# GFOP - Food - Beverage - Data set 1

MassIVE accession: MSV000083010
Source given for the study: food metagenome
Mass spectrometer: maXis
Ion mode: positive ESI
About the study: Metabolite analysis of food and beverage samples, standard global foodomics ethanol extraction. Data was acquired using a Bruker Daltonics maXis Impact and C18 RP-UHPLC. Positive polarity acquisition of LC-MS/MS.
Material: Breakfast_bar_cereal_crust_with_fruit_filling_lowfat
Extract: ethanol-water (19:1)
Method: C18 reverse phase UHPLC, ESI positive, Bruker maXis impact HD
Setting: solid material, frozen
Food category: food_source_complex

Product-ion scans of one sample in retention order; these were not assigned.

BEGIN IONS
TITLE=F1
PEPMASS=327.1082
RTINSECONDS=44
127.0403 100
85.0300 18
145.0494 14
109.0286 11
128.0426 9
97.0308 8
183.0665 8
158.9988 7
200.0454 7
165.0536 7
191.0386 6
201.0783 6
164.9859 5
END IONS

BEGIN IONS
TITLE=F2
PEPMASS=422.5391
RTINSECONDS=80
131.0016 100
149.0130 96
167.0235 37
351.0462 30
END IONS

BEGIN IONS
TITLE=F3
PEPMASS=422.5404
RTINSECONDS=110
131.0017 100
149.0115 75
167.0205 34
98.9781 21
413.9795 21
END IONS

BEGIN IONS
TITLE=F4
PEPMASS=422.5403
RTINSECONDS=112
131.0013 100
149.0136 83
167.0219 32
351.9552 26
98.9762 19
112.9911 18
END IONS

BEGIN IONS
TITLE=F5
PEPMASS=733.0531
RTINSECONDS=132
644.0130 100
622.0258 83
377.0180 47
131.0019 44
645.0150 26
149.0138 25
623.0298 23
115.0394 13
602.0120 11
167.0215 8
END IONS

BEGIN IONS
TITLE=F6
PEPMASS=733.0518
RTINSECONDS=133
644.0097 100
622.0278 56
377.0173 34
149.0130 22
131.0023 16
623.0282 13
602.0253 11
386.0217 8
645.0111 8
167.0265 7
115.0378 5
END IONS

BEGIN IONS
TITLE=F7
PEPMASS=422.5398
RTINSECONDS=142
131.0015 100
149.0120 64
112.9923 23
167.0211 15
331.9534 14
END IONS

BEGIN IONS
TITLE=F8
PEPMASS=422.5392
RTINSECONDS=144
131.0022 100
149.0121 86
167.0171 21
269.9393 21
END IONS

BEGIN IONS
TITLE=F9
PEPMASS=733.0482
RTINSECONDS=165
622.0264 100
644.0119 84
149.0129 44
131.0025 40
377.0198 33
115.0377 25
623.0284 20
645.0159 17
167.0243 9
602.0110 9
END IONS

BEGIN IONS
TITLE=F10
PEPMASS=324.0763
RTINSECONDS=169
153.0549 100
211.9994 91
193.9893 79
230.0097 62
125.0606 43
175.9785 35
199.0447 28
227.0238 28
245.0321 25
93.0348 21
209.0115 19
175.0367 18
181.0325 10
190.0378 10
174.9706 9
231.0145 9
111.0455 8
213.0030 8
END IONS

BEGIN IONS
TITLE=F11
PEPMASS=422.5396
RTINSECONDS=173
131.0032 100
149.0101 42
167.0226 26
112.9913 18
393.9728 18
56.9701 13
END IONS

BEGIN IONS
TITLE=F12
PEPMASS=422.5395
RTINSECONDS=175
131.0015 100
149.0129 91
167.0193 22
56.9686 21
END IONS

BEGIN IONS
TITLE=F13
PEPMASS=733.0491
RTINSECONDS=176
622.0289 100
377.0175 57
644.0141 41
131.0030 35
149.0140 21
115.0369 16
623.0349 13
167.0246 9
645.0114 9
602.0110 8
386.0229 6
END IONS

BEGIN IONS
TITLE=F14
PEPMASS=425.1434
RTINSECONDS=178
131.0006 100
425.1436 86
149.0125 61
167.0259 24
END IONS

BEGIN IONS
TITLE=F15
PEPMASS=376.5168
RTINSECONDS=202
243.0890 100
244.0929 21
172.0860 16
285.0970 15
357.1208 15
216.0767 6
214.0917 5
173.0896 5
283.1070 5
159.0950 5
286.0977 5
184.0852 4
END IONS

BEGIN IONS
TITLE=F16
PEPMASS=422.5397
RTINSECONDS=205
244.0978 100
131.0025 90
149.0127 45
243.0851 34
167.0242 26
245.0982 23
378.1580 22
112.9912 12
393.9694 11
331.9596 10
395.9711 10
379.1557 9
END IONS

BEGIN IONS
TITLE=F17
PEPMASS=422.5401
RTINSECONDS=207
149.0132 100
131.0035 95
244.0978 59
207.0634 54
167.0205 30
333.9464 26
175.0419 23
END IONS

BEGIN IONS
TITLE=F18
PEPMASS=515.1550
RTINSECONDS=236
109.0288 100
272.1050 48
127.0391 22
273.1117 12
137.0596 12
151.0385 10
97.0301 9
194.0574 8
258.0886 8
81.0351 8
325.1036 8
293.0803 7
241.0850 7
243.0539 6
380.1241 6
177.0570 6
99.0442 6
297.1110 5
END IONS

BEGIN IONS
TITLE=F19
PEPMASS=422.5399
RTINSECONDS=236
131.0024 100
149.0136 81
167.0214 31
98.9764 26
241.0656 24
END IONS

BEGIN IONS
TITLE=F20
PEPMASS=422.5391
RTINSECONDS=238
131.0018 100
149.0134 80
393.9724 25
203.0495 18
98.9742 18
END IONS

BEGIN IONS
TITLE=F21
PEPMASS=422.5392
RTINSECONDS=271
131.0027 100
149.0127 62
112.9929 27
167.0236 18
END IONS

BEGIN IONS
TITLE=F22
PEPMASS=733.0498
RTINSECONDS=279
622.0292 100
644.0068 81
377.0162 47
149.0125 34
131.0027 29
623.0356 22
602.0207 16
698.0043 12
167.0245 11
END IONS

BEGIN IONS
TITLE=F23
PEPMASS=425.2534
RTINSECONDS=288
425.2517 100
131.0021 75
149.0128 73
112.9920 26
167.0210 24
413.9818 16
415.9787 14
289.9422 13
212.9119 13
393.9877 12
END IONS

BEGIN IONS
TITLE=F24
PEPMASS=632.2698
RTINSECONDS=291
542.2385 100
471.1886 96
423.0816 94
398.1606 72
147.0661 66
129.0561 65
542.7379 54
471.6904 53
145.0502 51
326.1385 50
85.0307 47
398.6641 45
513.2175 44
469.2076 42
253.1956 40
513.7205 34
279.0394 33
543.2437 31
END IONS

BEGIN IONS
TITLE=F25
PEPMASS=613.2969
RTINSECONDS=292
253.1950 100
271.2057 62
85.0299 38
145.0498 34
129.0548 33
593.3690 32
147.0662 30
575.3574 30
413.3055 29
433.2598 25
431.3174 25
254.1981 23
272.2090 16
157.1012 14
576.3633 14
127.0389 14
594.3721 11
147.1191 9
END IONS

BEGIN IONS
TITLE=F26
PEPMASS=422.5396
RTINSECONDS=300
131.0026 100
149.0139 78
167.0237 22
112.9899 16
END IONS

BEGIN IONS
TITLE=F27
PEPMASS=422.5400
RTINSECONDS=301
131.0019 100
149.0116 97
167.0235 23
112.9940 18
98.9772 17
END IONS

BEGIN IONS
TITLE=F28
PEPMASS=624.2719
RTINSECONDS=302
622.0287 100
540.0062 11
558.0162 4
477.9891 4
475.9948 2
393.9704 2
455.9878 2
END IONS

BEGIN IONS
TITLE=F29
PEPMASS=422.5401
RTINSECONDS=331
131.0020 100
149.0115 68
167.0191 33
98.9773 13
413.9756 13
393.9704 11
112.9927 10
END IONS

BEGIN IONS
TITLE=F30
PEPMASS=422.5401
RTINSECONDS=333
131.0022 100
149.0141 53
98.9770 19
353.9593 17
245.0464 17
247.9299 14
END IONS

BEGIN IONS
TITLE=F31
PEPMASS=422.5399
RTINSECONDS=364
131.0022 100
149.0118 82
98.9767 32
167.0231 30
END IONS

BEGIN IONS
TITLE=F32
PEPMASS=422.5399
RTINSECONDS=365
131.0021 100
149.0120 77
167.0242 21
393.9607 15
END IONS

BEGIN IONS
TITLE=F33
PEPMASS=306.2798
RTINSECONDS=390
306.2802 100
136.9310 12
172.9513 7
154.9432 6
246.9901 5
208.1727 4
END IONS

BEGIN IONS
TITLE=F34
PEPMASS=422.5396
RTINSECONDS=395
131.0019 100
149.0113 85
167.0246 26
289.9465 19
END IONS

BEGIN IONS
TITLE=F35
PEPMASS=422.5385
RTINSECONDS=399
131.0027 100
149.0125 65
376.5181 41
307.4931 30
298.4954 23
415.9749 22
END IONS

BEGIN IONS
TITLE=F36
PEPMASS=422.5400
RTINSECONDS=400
131.0022 100
149.0118 78
167.0207 20
297.4894 18
END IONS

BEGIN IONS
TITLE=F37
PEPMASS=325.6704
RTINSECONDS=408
184.0739 100
131.0027 23
112.9924 23
104.1072 20
319.1920 13
240.1015 13
158.0423 13
210.9704 13
296.0594 12
162.9467 11
136.9314 11
180.9601 11
124.9981 10
228.9793 10
198.9671 9
258.0421 9
216.9831 9
280.1515 8
END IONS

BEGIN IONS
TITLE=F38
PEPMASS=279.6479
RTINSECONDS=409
184.0738 100
104.1078 35
154.9423 26
112.9918 26
136.9312 24
162.9483 23
198.9683 20
180.9590 20
216.9788 15
131.0015 14
125.0002 12
118.9210 12
86.0981 11
210.9696 11
172.9544 10
166.0627 8
228.9784 8
190.9632 7
END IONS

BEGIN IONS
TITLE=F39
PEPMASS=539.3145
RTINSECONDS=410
483.2486 100
104.1080 43
146.9824 19
337.2740 18
484.2542 17
502.3296 11
473.2007 8
184.0721 6
539.3149 6
337.2032 6
86.0974 4
509.7785 4
240.1019 4
439.2211 3
502.2639 3
319.1918 3
503.3346 3
510.2778 3
END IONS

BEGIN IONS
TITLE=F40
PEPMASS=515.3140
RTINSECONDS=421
459.2490 100
104.1081 44
313.2742 27
146.9825 16
460.2522 15
478.3319 11
184.0738 7
86.0978 7
515.3152 6
485.7771 4
479.3326 3
314.2781 3
478.2590 3
162.9472 3
240.1013 3
415.2249 3
449.1977 2
486.2777 2
END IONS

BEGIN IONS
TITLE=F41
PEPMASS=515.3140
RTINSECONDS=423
459.2499 100
313.2757 24
104.1082 23
146.9821 23
335.1889 20
184.0740 17
460.2488 17
353.2003 15
317.1808 5
478.3303 5
513.3142 5
86.0972 4
314.2820 4
END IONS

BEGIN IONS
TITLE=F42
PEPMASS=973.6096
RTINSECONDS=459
613.4819 100
335.2585 69
614.4843 32
337.2738 30
261.2224 20
631.4930 20
595.4699 17
336.2637 15
353.2676 14
333.2424 13
615.4921 9
259.2055 9
338.2760 9
632.4937 7
243.2130 6
529.3838 6
521.4320 6
596.4692 5
END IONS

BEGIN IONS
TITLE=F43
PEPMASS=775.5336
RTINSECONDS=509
613.4832 100
614.4850 39
306.2796 25
184.0746 22
775.5358 21
615.4861 9
595.4731 7
307.2823 6
521.4345 5
773.4344 4
611.4675 4
238.1801 3
539.4479 3
185.0766 3
757.5323 2
340.2913 2
367.2713 2
522.4406 2
END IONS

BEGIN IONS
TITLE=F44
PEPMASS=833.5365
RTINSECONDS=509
833.5377 100
537.3005 12
577.5226 10
831.4825 7
184.0767 6
578.5198 5
538.3033 3
182.9765 3
306.2766 2
END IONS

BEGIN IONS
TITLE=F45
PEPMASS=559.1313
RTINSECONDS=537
559.1308 100
357.0663 12
299.0657 5
355.0685 5
287.0068 5
301.0567 5
286.0106 4
225.0620 4
223.0615 4
283.0513 3
267.0054 3
224.0651 2
268.9933 2
358.0695 2
END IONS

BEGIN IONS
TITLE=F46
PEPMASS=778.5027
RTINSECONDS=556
457.2329 100
184.0736 73
458.2385 26
591.5375 14
761.4905 14
760.4901 12
337.2744 10
455.2202 9
471.2123 7
185.0814 7
592.5357 7
304.2635 6
439.2218 6
195.0018 5
721.4763 5
456.2175 5
338.2757 5
340.2905 5
END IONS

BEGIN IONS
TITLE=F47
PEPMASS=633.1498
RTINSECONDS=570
633.1491 100
357.0691 16
355.0714 10
356.0725 10
223.0647 10
299.0641 7
300.0629 5
301.0600 5
287.0088 4
285.0103 4
358.0678 4
373.1011 4
224.0647 4
225.0577 4
361.0258 3
286.0114 3
359.0285 3
283.0481 2
END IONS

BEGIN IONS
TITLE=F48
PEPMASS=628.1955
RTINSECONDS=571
355.0709 100
223.0643 51
299.0626 41
285.0107 40
356.0711 35
371.1018 23
359.0271 20
357.0673 18
225.0445 17
281.0507 14
300.0648 13
297.0828 12
224.0645 11
429.0898 10
266.9997 10
341.0199 8
286.0081 8
372.1024 8
END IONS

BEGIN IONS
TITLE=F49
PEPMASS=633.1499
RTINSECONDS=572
633.1500 100
357.0667 20
355.0742 12
300.0665 9
301.0596 9
223.0647 7
356.0684 7
285.0091 7
284.8117 6
224.0644 6
287.0096 5
358.0617 5
359.0326 5
299.0564 4
END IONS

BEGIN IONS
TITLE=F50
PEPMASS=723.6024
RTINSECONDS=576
723.6003 100
601.5197 6
603.5358 5
604.5359 4
184.0721 4
625.5259 3
721.4764 3
551.5028 3
579.5297 2
623.5012 2
148.9998 2
626.5184 2
597.4853 1
624.4982 1
600.5129 1
598.4990 1
120.9655 1
END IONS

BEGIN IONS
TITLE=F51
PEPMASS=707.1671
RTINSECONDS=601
707.1686 100
357.0677 24
184.0737 16
355.0707 10
361.0300 10
356.0657 8
301.0568 7
223.0640 7
299.0615 7
285.0108 7
359.0298 6
224.0632 6
360.0304 6
203.0527 5
373.0953 5
300.0647 5
225.0401 5
358.0654 5
END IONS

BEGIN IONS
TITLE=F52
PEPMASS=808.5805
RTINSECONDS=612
184.0739 100
808.5807 70
146.9824 61
749.5056 47
625.5195 39
603.5332 22
626.5232 19
750.5172 19
604.5408 13
207.9993 9
806.5553 8
203.0459 5
124.9963 5
END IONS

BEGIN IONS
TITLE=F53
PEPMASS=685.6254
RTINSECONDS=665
386.3424 100
384.3263 69
387.3449 32
385.3318 18
403.3683 17
105.0716 15
401.3533 13
667.6122 13
355.2984 11
683.4792 7
668.6153 6
402.3607 6
683.9894 5
117.0721 4
131.0881 3
404.3751 3
271.1998 3
513.2575 3
END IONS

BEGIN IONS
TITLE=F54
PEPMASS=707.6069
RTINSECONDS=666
707.6050 100
705.5955 11
203.0535 11
190.9029 4
705.5035 3
704.5909 3
END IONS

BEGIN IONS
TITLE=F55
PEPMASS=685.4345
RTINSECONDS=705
685.4348 100
685.3459 1
END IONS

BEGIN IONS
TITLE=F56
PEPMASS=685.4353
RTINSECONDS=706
685.4354 100
END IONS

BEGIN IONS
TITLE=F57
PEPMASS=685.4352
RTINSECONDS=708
685.4357 100
END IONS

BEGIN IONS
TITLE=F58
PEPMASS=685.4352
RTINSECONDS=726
685.4359 100
615.4962 47
616.4979 15
682.4912 14
682.9914 10
683.4937 4
617.4950 3
END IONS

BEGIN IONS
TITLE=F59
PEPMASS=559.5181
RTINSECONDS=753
559.5170 100
237.1124 4
END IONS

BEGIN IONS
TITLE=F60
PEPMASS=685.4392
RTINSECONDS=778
685.4318 100
64.6193 5
END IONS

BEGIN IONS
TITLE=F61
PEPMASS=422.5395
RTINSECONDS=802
131.0025 100
149.0133 65
167.0224 24
98.9767 17
END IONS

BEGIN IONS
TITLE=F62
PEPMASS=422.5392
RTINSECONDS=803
131.0031 100
149.0123 55
167.0246 18
331.9545 14
112.9906 13
274.9366 10
END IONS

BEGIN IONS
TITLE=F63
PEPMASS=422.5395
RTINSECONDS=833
149.0131 100
131.0019 99
167.0225 48
112.9901 23
349.9566 22
END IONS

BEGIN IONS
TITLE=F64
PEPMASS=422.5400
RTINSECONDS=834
131.0024 100
149.0147 42
393.9677 14
167.0254 12
END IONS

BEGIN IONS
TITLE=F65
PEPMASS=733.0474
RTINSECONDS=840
622.0295 100
644.0079 98
377.0170 64
149.0110 27
131.0037 21
623.0324 16
115.0386 15
645.0204 11
END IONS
